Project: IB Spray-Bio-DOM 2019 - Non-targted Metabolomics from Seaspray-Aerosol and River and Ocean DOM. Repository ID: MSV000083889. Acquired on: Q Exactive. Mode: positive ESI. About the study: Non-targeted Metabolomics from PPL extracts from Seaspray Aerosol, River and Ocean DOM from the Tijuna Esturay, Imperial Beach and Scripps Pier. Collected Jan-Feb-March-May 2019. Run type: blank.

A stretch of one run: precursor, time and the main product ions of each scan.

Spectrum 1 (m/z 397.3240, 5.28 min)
[379.2361, 14%] [379.3141, 100%] [397.3246, 57%]

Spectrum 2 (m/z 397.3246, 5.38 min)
[379.2339, 18%] [379.3140, 100%] [397.3242, 58%]

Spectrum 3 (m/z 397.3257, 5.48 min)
[379.2299, 4%] [379.3141, 100%] [397.3246, 48%]

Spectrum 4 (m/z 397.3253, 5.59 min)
[379.2305, 4%] [379.3144, 100%] [397.3253, 35%]

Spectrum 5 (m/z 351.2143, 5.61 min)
[78.9900, 1%] [79.9973, 1%] [81.0700, 2%] [83.0858, 2%] [95.0857, 4%] [107.0855, 2%] [109.1011, 3%] [111.0802, 2%] [121.1015, 3%] [123.0417, 2%] [123.0805, 4%] [149.0652, 1%] [161.1328, 2%] [187.1124, 2%] [187.9711, 1%] [289.2504, 2%] [289.3396, 1%] [291.1946, 2%] [293.2112, 2%] [305.2484, 2%] [333.2415, 2%] [349.7118, 1%] [351.2143, 100%]

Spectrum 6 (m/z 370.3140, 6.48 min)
[77.0055, 5%] [95.0160, 15%] [118.0319, 18%] [136.0426, 100%] [370.3139, 34%]

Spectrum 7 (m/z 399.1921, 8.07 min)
[90.9769, 3%] [92.0873, 3%] [149.9321, 3%] [177.1201, 3%] [292.3441, 3%] [358.1507, 4%] [381.3148, 18%] [399.1944, 100%]
